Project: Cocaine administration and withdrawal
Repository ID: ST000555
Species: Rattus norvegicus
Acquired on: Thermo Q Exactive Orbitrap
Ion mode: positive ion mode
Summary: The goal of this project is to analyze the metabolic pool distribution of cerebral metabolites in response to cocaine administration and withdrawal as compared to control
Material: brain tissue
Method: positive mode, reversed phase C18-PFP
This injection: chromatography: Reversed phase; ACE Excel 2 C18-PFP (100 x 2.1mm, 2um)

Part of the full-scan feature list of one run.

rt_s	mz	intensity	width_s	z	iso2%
42	348.0	3.1e4	3	-	-
42	471.8	6.7e4	2	-	-
42	180.2	5.5e4	2	-	-
42	464.8	5.5e4	2	-	-
42	458.6	4.9e4	2	-	-
42	368.9	4.7e4	2	-	-
42	220.1	4.5e4	3	-	-
42	212.9	3.9e4	3	-	-
42	355.0	3.1e4	2	-	-
42	377.0	3.0e4	3	-	-
42	386.8	2.8e4	2	1	-
43	261.1	9.5e4	3	-	-
43	214.0	9.0e4	5	-	-
43	383.7	8.0e4	2	-	-
43	159.1	7.5e4	2	1	-
43	376.6	7.4e4	2	-	-
43	432.6	6.4e4	2	1	-
43	268.2	4.9e4	2	-	-
43	353.0	3.8e4	3	-	-
43	304.3	1.1e5	2	1	-
43	529.8	8.2e4	3	1	-
43	179.1	8.1e4	3	-	-
43	774.6	7.9e4	2	1	-
43	636.4	5.3e4	1	-	-
43	262.1	3.2e4	3	-	-
43	489.8	3.0e4	2	-	-
43	507.7	2.7e4	4	-	-
43	880.6	8.5e4	2	1	-
43	282.2	8.5e4	3	-	-
43	797.0	5.9e4	2	1	-
43	627.7	3.9e4	3	-	-
43	666.6	3.8e4	2	-	-
43	620.7	2.9e4	2	-	-
43	699.0	2.7e4	3	-	-
44	514.9	1.1e5	3	1	-
44	175.2	1.0e5	2	-	-
44	282.9	8.8e4	1	1	-
44	196.1	8.3e4	3	-	-
44	455.0	8.2e4	3	1	22
44	446.0	4.5e4	2	1	-
44	636.7	3.4e4	4	-	-
44	601.7	3.2e4	2	-	-
44	774.1	3.1e4	2	-	-
44	643.5	2.8e4	4	-	-
44	328.1	1.2e5	2	1	-
44	684.2	7.4e4	2	-	-
44	796.7	5.7e4	3	1	-
44	434.8	4.6e4	2	-	-
44	123.2	3.2e4	8	-	-
44	402.9	3.1e4	4	-	-
44	676.6	3.1e4	3	-	-
44	612.5	2.9e4	2	-	-
44	879.4	2.8e4	2	-	-
45	207.3	6.7e4	3	-	-
45	538.0	4.6e4	2	-	-
45	472.0	2.9e4	2	-	-
45	800.9	2.7e4	2	-	-
45	176.1	7.4e4	3	-	-
45	661.6	6.1e4	4	1	-
45	239.1	5.7e4	3	1	-
45	442.9	5.4e4	4	1	-
45	944.0	3.4e4	1	-	-
45	302.9	3.2e4	4	-	-
45	643.9	2.7e4	3	-	-
45	580.7	2.5e4	3	-	-
45	126.0	7.4e4	5	-	-
45	417.0	4.5e4	3	1	19
45	393.8	4.0e4	3	1	-
45	89.4	2.4e4	3	-	-
46	318.9	2.6e4	5	-	-
46	161.2	1.0e5	2	-	-
46	238.1	6.8e4	7	-	-
46	218.2	2.9e4	3	-	-
47	190.1	9.4e4	2	-	-
47	399.6	3.5e4	2	-	-
47	235.2	6.2e4	2	-	-
47	220.1	3.0e4	3	-	-
47	276.2	2.4e4	6	-	-
47	266.1	6.0e4	2	-	-
47	247.2	5.8e4	8	-	-
47	653.4	2.9e4	2	-	-
47	137.1	2.7e4	12	-	-
48	426.9	4.7e4	2	-	-
48	775.2	3.1e4	4	-	-
48	606.7	8.6e4	2	1	5
48	508.2	5.3e4	2	-	-
48	555.7	4.9e4	2	1	-
48	217.0	4.6e4	5	-	-
48	856.1	4.1e4	2	-	-
48	525.0	3.8e4	2	-	-
48	428.0	2.6e4	3	-	-
49	775.6	9.3e4	2	1	-
49	428.8	8.9e4	2	1	-
49	856.6	4.4e4	3	1	-
49	805.8	2.7e4	3	1	-
49	757.9	4.9e4	3	-	-
50	203.1	1.1e5	2	-	-
50	486.1	1.0e5	3	-	-
50	678.9	1.0e5	2	1	8
50	325.0	6.8e4	3	1	-
50	503.5	4.8e4	3	-	-
50	990.8	4.5e4	1	1	20
50	311.2	2.5e4	4	-	-
50	168.1	1.2e5	2	-	-
50	384.0	6.3e4	2	1	9
50	503.1	2.5e4	4	-	-
50	306.2	4.1e4	2	1	-
50	80.3	2.4e4	11	-	-
51	189.1	4.6e4	3	-	-
51	103.2	3.7e4	22	-	-
51	212.2	6.9e4	2	-	-
51	123.1	6.3e4	2	-	-
51	206.1	2.7e4	3	-	-
52	196.1	3.7e4	3	-	-
52	391.1	3.6e4	2	1	15
53	130.2	7.5e4	2	-	-
53	351.2	3.9e4	3	1	-
53	129.2	1.0e5	2	-	-
54	764.8	9.9e4	2	1	14
54	648.8	6.7e4	3	1	7
54	152.1	5.8e4	5	-	-
54	135.1	5.1e4	5	-	-
54	267.1	1.0e5	2	1	-
55	143.2	6.0e4	3	-	-
55	337.1	3.6e4	3	1	14
55	249.1	7.5e4	2	1	-
55	212.2	5.5e4	2	-	-
55	214.1	3.3e4	2	-	-
56	136.1	9.5e4	2	-	-
56	391.1	3.5e4	2	-	-
56	194.3	3.1e4	3	-	-
56	180.1	5.5e4	9	-	-
56	257.1	4.4e4	2	-	-
57	141.2	1.1e5	2	-	-
57	277.3	4.9e4	2	-	-
57	348.2	4.4e4	2	1	-
57	320.2	4.3e4	3	1	-
57	256.1	4.0e4	2	-	-
57	648.7	5.4e4	4	1	-
57	456.0	4.4e4	2	1	-
58	207.1	7.1e4	2	1	-
58	534.1	4.4e4	2	1	-
58	247.2	3.9e4	2	-	-
58	720.1	3.4e4	3	1	-
59	178.0	8.5e4	3	-	-
59	360.6	1.0e5	2	-	-
59	234.2	9.2e4	3	-	-
59	319.0	4.1e4	2	-	-
59	209.2	4.4e4	3	-	-
60	311.9	9.2e4	2	1	-
60	285.9	2.8e4	4	-	-
60	212.1	1.1e5	2	1	-
60	194.8	6.8e4	3	-	-
60	265.1	4.2e4	2	-	-
60	425.1	4.0e4	2	1	19
60	238.1	3.7e4	3	-	-
60	233.2	3.5e4	4	-	-
61	946.0	5.2e4	4	-	-
61	157.2	5.2e4	3	-	-
61	946.1	3.6e4	3	-	-
61	135.1	3.5e4	6	-	-
61	242.7	3.2e4	2	-	-
61	830.9	1.0e5	4	-	-
61	219.1	5.5e4	3	-	-
61	926.8	4.7e4	6	1	-
61	856.4	3.9e4	2	-	-
62	217.2	9.4e4	2	-	-
62	180.1	4.8e4	7	-	-
62	882.0	3.9e4	4	1	20
62	837.4	3.6e4	4	1	-
62	148.1	9.3e4	3	-	-
62	104.2	9.0e4	2	-	-
63	810.8	8.3e4	2	1	11
63	245.1	6.3e4	2	-	-
64	641.6	7.9e4	2	-	-
64	454.2	4.5e4	3	1	-
64	831.9	3.1e4	4	-	-
64	228.2	2.5e4	3	-	-
64	855.6	2.4e4	2	-	-
64	227.5	8.0e4	2	-	-
64	300.4	3.3e4	3	1	-
64	642.3	3.1e4	2	1	-
65	164.1	3.3e4	7	-	-
65	168.2	1.2e5	3	-	-
65	252.2	6.1e4	2	1	12
65	182.0	4.6e4	7	-	-
65	666.2	2.5e4	2	-	-
65	203.2	1.1e5	2	-	-
65	261.8	6.1e4	3	-	-
65	324.2	5.8e4	2	1	12
65	332.1	4.2e4	3	-	-
65	229.9	3.8e4	2	-	-
65	192.2	3.0e4	2	-	-
66	246.3	3.6e4	2	-	-
66	921.6	3.9e4	2	1	-
66	913.0	3.2e4	2	1	-
66	160.2	3.1e4	4	-	-
66	292.2	2.7e4	2	-	-
67	352.8	9.0e4	3	1	-
67	997.3	5.3e4	3	-	-
67	261.1	3.9e4	3	-	-
67	371.1	3.7e4	2	-	-
67	521.2	2.8e4	2	1	-
67	848.9	2.7e4	2	-	-
67	918.3	2.6e4	2	-	-
67	840.1	1.2e5	2	1	-
67	176.1	9.3e4	2	-	-
67	933.6	5.9e4	2	-	-
67	503.7	5.5e4	3	-	-
67	924.9	5.4e4	3	-	-
67	932.4	4.1e4	2	-	-
67	671.1	3.9e4	4	-	-
67	857.1	2.7e4	3	-	-
67	673.1	5.7e4	2	1	-
67	336.3	3.2e4	3	-	-
67	503.1	2.9e4	2	-	-
67	320.7	2.5e4	2	1	-
68	107.2	7.8e4	1	-	-
68	993.0	7.3e4	3	1	-
68	136.2	6.8e4	1	-	-
68	327.7	5.8e4	2	-	-
68	303.9	5.5e4	2	-	-
68	916.6	4.7e4	2	1	-
68	212.9	4.5e4	2	-	-
68	306.8	3.8e4	1	-	-
68	487.8	3.7e4	2	-	-
68	908.8	3.6e4	2	-	-
68	824.7	3.2e4	1	-	-
68	838.8	2.7e4	3	-	-
68	924.2	2.7e4	4	-	-
68	990.2	5.5e4	4	-	-
68	655.5	4.4e4	2	-	-
68	909.3	4.3e4	3	-	-
68	824.0	4.2e4	2	-	-
68	983.8	4.0e4	2	-	-
68	985.5	3.2e4	1	-	-
68	350.0	2.8e4	3	-	-
68	988.3	2.4e4	3	-	-
68	533.4	6.8e4	3	-	-
68	301.7	3.1e4	4	-	-
68	212.5	3.0e4	3	-	-
68	365.6	2.8e4	3	-	-
69	288.9	6.9e4	2	1	-
69	993.8	2.6e4	2	-	-
69	261.1	7.4e4	2	-	-
69	454.1	4.5e4	2	1	18
69	316.9	3.6e4	2	1	-
69	677.9	3.0e4	6	-	-
69	172.1	2.9e4	8	-	-
69	973.9	2.7e4	2	-	-
69	300.8	2.5e4	2	-	-
70	258.1	7.9e4	2	1	-
70	250.1	6.7e4	2	1	-
70	215.2	4.2e4	2	-	-
70	273.0	3.9e4	2	-	-
70	300.3	3.6e4	4	-	-
70	360.1	3.2e4	3	-	-
70	262.2	2.8e4	2	1	-
70	113.2	6.1e4	2	-	-
70	224.2	6.0e4	8	-	-
70	228.2	4.9e4	2	-	-
70	247.3	3.5e4	2	-	-
70	236.0	3.4e4	7	-	-
70	211.2	2.8e4	3	-	-
70	189.1	2.5e4	2	-	-
71	94.1	7.7e4	4	-	-
71	88.2	5.9e4	4	-	-
71	105.1	4.9e4	5	-	-
71	164.1	4.7e4	5	-	-
71	182.0	4.5e4	5	-	-
71	143.2	2.8e4	19	-	-
71	109.5	2.5e4	4	-	-
71	104.2	2.6e4	10	-	-
72	80.2	1.0e5	5	-	-
72	168.2	4.8e4	5	-	-
72	594.2	3.1e4	2	1	-
72	319.2	3.1e4	2	-	-
72	676.2	2.6e4	4	-	-
72	428.8	2.5e4	2	1	-
73	267.2	3.4e4	2	-	-
73	252.2	2.8e4	4	-	-
74	675.2	1.1e5	3	-	-
74	648.9	7.5e4	2	1	10
74	238.1	3.9e4	3	-	-
74	684.8	3.0e4	3	-	-
74	677.5	2.6e4	4	-	-
74	657.3	4.3e4	2	-	-
74	972.8	3.8e4	4	-	-
75	258.1	1.1e5	2	-	-
75	765.5	3.1e4	3	-	-
75	758.3	2.6e4	5	1	-
75	748.8	7.6e4	3	-	-
75	730.0	7.1e4	2	1	-
75	738.3	6.5e4	3	-	-
75	144.2	4.8e4	5	-	-
75	406.2	3.5e4	3	-	-
75	846.6	3.3e4	2	-	-
75	248.2	3.2e4	2	-	-
75	839.5	3.2e4	3	1	-
75	905.3	2.6e4	3	1	-
76	811.1	7.3e4	2	1	-
76	432.5	4.9e4	2	-	-
76	208.1	4.7e4	2	-	-
76	891.9	3.8e4	2	-	-
76	338.3	2.6e4	3	-	-
76	360.3	7.8e4	4	1	-
76	991.9	6.6e4	3	-	-
76	821.6	5.0e4	2	1	18
76	838.5	3.6e4	3	-	-
76	973.0	3.6e4	2	-	-
76	304.3	3.4e4	2	-	-
76	324.2	3.2e4	3	-	-
76	892.5	2.7e4	2	1	-
77	478.2	1.1e5	2	1	-
77	999.3	7.2e4	2	-	-
77	977.1	6.9e4	2	-	-
77	986.2	6.5e4	4	-	-
77	904.7	5.2e4	2	-	-
77	985.3	4.3e4	3	-	-
77	927.7	3.7e4	3	-	-
77	896.0	3.3e4	4	-	-
77	977.8	4.2e4	2	-	-
77	358.4	6.2e4	2	-	-
77	177.2	5.1e4	2	-	-
77	205.2	4.7e4	5	-	-
77	386.2	4.6e4	2	-	-
77	95.3	2.9e4	9	-	-
78	376.2	4.2e4	2	-	-
78	368.8	3.9e4	2	-	-
78	200.1	3.5e4	2	-	-
78	253.2	3.1e4	2	-	-
78	330.0	3.1e4	2	-	-
78	161.4	1.0e5	2	-	-
78	352.9	9.3e4	2	-	-
78	448.9	8.4e4	2	1	-
78	348.1	7.9e4	2	-	-
78	369.9	3.4e4	2	-	-
78	383.5	2.7e4	3	-	-
78	303.3	2.6e4	2	-	-
78	444.2	2.6e4	2	-	-
79	146.3	4.6e4	5	-	-
79	148.1	8.2e4	2	-	-
79	442.3	4.5e4	3	1	-
79	288.5	3.7e4	2	-	-
79	193.2	8.5e4	2	-	-
79	189.1	4.1e4	4	-	-
79	499.2	2.6e4	1	-	-
80	96.1	1.0e5	6	-	-
80	157.1	5.4e4	2	-	-
80	83.0	4.9e4	2	-	-
80	276.1	3.5e4	2	-	-
80	385.1	3.3e4	3	-	-
80	98.0	3.2e4	10	-	-
80	382.4	2.8e4	2	-	-
80	428.1	3.4e4	2	-	-
81	371.0	1.0e5	2	1	-
81	262.0	6.7e4	3	-	-
81	268.2	5.6e4	3	-	-
81	370.4	4.8e4	1	-	-
81	749.3	4.5e4	2	-	-
81	329.9	4.4e4	2	-	-
81	669.4	3.9e4	2	1	-
81	421.2	2.9e4	2	1	22
81	269.2	2.5e4	2	-	-
81	425.8	1.1e5	2	1	-
81	206.2	6.2e4	2	-	-
81	366.9	3.8e4	2	-	-
81	207.0	3.8e4	2	-	-
81	402.2	3.4e4	3	-	-
81	261.3	3.4e4	2	-	-
81	302.8	2.4e4	3	-	-
81	279.0	2.6e4	2	-	-
82	278.1	7.0e4	2	-	-
82	400.0	6.4e4	2	1	-
82	235.0	3.2e4	3	-	-
82	510.1	7.6e4	2	1	-
82	220.9	7.5e4	2	-	-
82	579.4	7.1e4	2	-	-
82	425.0	4.6e4	2	-	-
82	168.3	3.7e4	14	-	-
82	117.2	3.3e4	19	-	-
82	100.2	2.5e4	10	-	-
83	255.4	1.0e5	2	1	-
83	293.7	5.6e4	2	-	-
83	439.8	4.5e4	3	-	-
83	217.1	4.4e4	11	-	-
83	530.2	4.1e4	2	1	-
83	232.1	3.3e4	2	-	-
83	482.6	2.8e4	2	-	-
83	383.1	1.1e5	2	1	-
83	440.1	6.2e4	2	1	-
83	101.2	4.8e4	3	-	-
83	314.3	3.4e4	2	-	-
83	253.2	3.4e4	2	-	-
83	382.1	3.1e4	2	-	-
83	549.2	2.6e4	2	-	-
83	258.1	1.1e5	2	-	-
83	180.2	7.8e4	7	-	-
83	353.6	6.5e4	2	1	15
83	236.1	4.4e4	2	-	-
